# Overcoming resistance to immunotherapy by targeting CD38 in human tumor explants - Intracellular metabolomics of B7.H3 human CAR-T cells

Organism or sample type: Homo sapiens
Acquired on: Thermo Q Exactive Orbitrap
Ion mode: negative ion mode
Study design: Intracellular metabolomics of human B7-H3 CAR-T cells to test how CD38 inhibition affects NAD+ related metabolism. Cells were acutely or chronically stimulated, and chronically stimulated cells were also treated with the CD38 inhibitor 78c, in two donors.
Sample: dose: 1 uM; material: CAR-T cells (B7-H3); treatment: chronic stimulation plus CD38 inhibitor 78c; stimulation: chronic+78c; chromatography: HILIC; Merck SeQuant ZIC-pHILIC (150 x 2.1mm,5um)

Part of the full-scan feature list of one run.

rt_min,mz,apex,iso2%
6.85,228.931,3.5e5,-
6.87,182.009,1.0e6,-
6.87,205.035,5.6e5,-
6.89,289.056,5.4e5,-
6.89,353.036,2.1e5,-
6.95,161.009,1.3e6,-
6.95,198.040,5.4e5,-
6.95,364.052,3.6e5,-
6.97,351.104,7.4e5,-
6.97,311.051,4.1e5,-
6.97,298.913,2.2e5,-
6.99,175.024,1.4e6,-
6.99,223.045,4.8e5,-
6.99,292.067,2.9e5,-
6.99,327.019,2.7e5,-
6.99,367.051,1.6e5,-
6.99,256.959,1.6e5,-
7.01,189.040,9.2e5,-
7.01,155.046,5.1e5,-
7.01,158.014,4.4e5,-
7.01,171.066,3.9e5,-
7.01,161.045,1.6e5,-
7.01,404.997,1.6e5,-
7.03,330.063,4.2e5,-
7.05,137.035,5.4e5,-
7.07,143.035,3.4e5,-
7.09,197.045,2.5e5,-
7.09,493.094,2.2e5,-
7.11,211.072,3.5e5,-
7.12,304.067,1.1e6,-
7.12,88.988,6.7e5,-
7.12,151.026,6.2e5,-
7.12,197.056,3.6e5,-
7.12,241.046,2.8e5,-
7.12,121.082,2.5e5,-
7.12,251.003,2.1e5,-
7.14,319.067,9.7e5,-
7.14,169.062,9.3e5,-
7.14,391.032,7.2e5,-
7.14,293.997,6.4e5,-
7.14,323.049,4.6e5,-
7.14,173.957,3.1e5,-
7.14,228.099,2.2e5,-
7.14,93.034,1.7e5,-
7.14,390.036,1.6e5,-
7.16,371.974,9.0e5,-
7.16,162.960,5.2e5,-
7.16,450.948,2.8e5,-
7.18,123.902,4.9e5,-
7.18,318.063,2.2e5,-
7.20,86.025,1.3e6,-
7.20,113.996,5.4e5,-
7.20,425.057,3.2e5,-
7.20,125.900,1.8e5,-
7.24,130.998,3.6e5,-
7.26,284.041,6.7e5,-
7.26,100.040,3.4e5,-
7.26,118.051,1.6e5,-
7.28,263.040,5.6e5,-
7.28,145.050,2.2e5,-
7.28,104.035,2.2e5,-
7.30,203.056,4.4e5,-
7.30,361.077,4.1e5,-
7.30,391.088,2.5e5,-
7.30,116.035,2.4e5,-
7.30,213.051,1.8e5,-
7.32,201.004,4.5e5,-
7.32,241.035,2.7e5,-
7.32,176.020,2.2e5,-
7.32,139.999,1.9e5,-
7.34,303.035,1.2e6,-
7.34,379.122,2.3e5,-
7.36,119.066,1.8e5,-
7.38,239.019,3.0e5,-
7.38,125.900,1.7e5,-
7.38,220.936,1.6e5,-
7.40,201.088,1.2e6,-
7.40,287.040,6.7e5,-
7.40,228.051,6.0e5,-
7.40,225.051,3.3e5,-
7.40,277.044,2.9e5,-
7.40,373.077,2.3e5,-
7.40,193.061,1.8e5,-
7.42,447.089,3.7e5,-
7.42,163.051,2.0e5,-
7.42,455.074,1.9e5,-
7.43,359.062,6.3e5,-
7.43,181.061,3.8e5,-
7.43,182.046,2.6e5,-
7.43,227.019,1.9e5,-
7.43,569.107,1.7e5,-
7.45,184.080,2.3e5,-
7.45,125.900,1.8e5,-
7.47,287.057,7.7e5,-
7.47,525.116,5.8e5,-
7.47,575.106,4.6e5,-
7.47,258.920,4.5e5,-
7.47,349.077,2.4e5,-
7.47,213.040,2.0e5,-
7.47,111.056,1.9e5,-
7.49,249.061,8.7e5,-
7.49,243.050,6.8e5,-
7.49,141.019,6.5e5,-
7.49,183.041,5.8e5,-
7.49,199.024,4.7e5,-
7.49,453.088,4.0e5,-
7.49,125.024,2.8e5,-
7.51,259.045,1.4e6,-
7.51,185.056,5.4e5,-
7.51,113.024,5.0e5,-
7.51,183.029,3.2e5,-
7.51,227.067,2.7e5,-
7.51,159.030,2.6e5,-
7.51,200.056,2.0e5,-
7.53,166.054,1.5e6,-
7.53,531.115,9.9e5,-
7.53,461.074,6.8e5,-
7.53,254.078,3.2e5,-
7.53,265.056,2.9e5,-
7.53,225.040,2.4e5,-
7.53,134.072,2.0e5,-
7.53,460.077,1.9e5,-
7.55,182.093,1.1e6,-
7.55,364.039,4.4e5,-
7.55,185.009,4.0e5,-
7.55,260.054,4.0e5,-
7.55,442.016,3.6e5,-
7.55,258.061,2.9e5,-
7.55,530.119,2.4e5,-
7.55,285.024,1.8e5,-
7.57,150.067,8.9e5,-
7.57,212.075,6.6e5,-
7.57,152.083,6.5e5,-
7.57,153.019,5.0e5,-
7.57,369.074,4.9e5,-
7.57,204.075,1.7e5,-
7.59,374.077,1.1e6,-
7.59,189.090,7.2e5,-
7.59,291.072,2.8e5,-
7.59,297.046,2.4e5,-
7.59,303.984,2.0e5,-
7.59,487.093,1.9e5,-
7.59,252.068,1.6e5,-
7.61,476.104,2.9e5,-
7.61,339.083,2.1e5,-
7.61,391.069,1.6e5,-
7.63,388.000,2.4e5,-
7.65,208.993,1.5e6,-
7.65,142.014,1.4e6,-
7.65,119.035,1.3e6,-
7.65,218.035,1.2e6,-
7.65,233.047,1.1e6,-
7.65,232.924,9.1e5,-
7.65,304.980,8.2e5,-
7.65,154.947,7.8e5,-
7.65,305.032,7.5e5,-
7.65,170.046,7.4e5,-
7.65,169.014,6.9e5,-
7.65,248.077,4.7e5,-
7.65,165.019,4.6e5,-
7.65,429.078,3.5e5,-
7.65,364.947,2.8e5,-
7.65,469.083,2.8e5,-
7.65,232.050,2.5e5,-
7.65,419.063,2.4e5,-
7.65,370.868,2.1e5,-
7.65,310.902,2.0e5,-
7.65,304.036,2.0e5,-
7.65,194.939,1.9e5,-
7.65,292.891,1.9e5,-
7.65,174.954,1.8e5,-
7.65,287.969,1.7e5,-
7.67,286.970,1.2e6,-
7.67,406.062,9.7e5,-
7.67,215.067,7.0e5,-
7.67,328.048,3.8e5,-
7.67,143.072,3.4e5,-
7.67,207.996,3.4e5,-
7.67,181.014,2.7e5,-
7.67,345.083,2.7e5,-
7.67,352.088,2.7e5,-
7.67,249.042,2.2e5,-
7.67,573.115,1.6e5,-
7.69,206.030,5.7e5,-
7.69,285.973,3.2e5,-
7.69,404.046,2.2e5,-
7.69,291.083,2.1e5,-
7.69,125.900,1.8e5,-
7.69,168.030,1.8e5,-
7.69,474.086,1.7e5,-
7.72,405.078,4.3e5,-
7.72,302.051,3.8e5,-
7.72,278.068,2.9e5,-
7.72,303.052,2.0e5,-
7.72,187.072,1.7e5,-
7.74,304.048,7.0e5,-
7.74,286.056,5.3e5,-
7.74,231.062,4.2e5,-
7.74,322.077,4.0e5,-
7.74,387.057,3.8e5,-
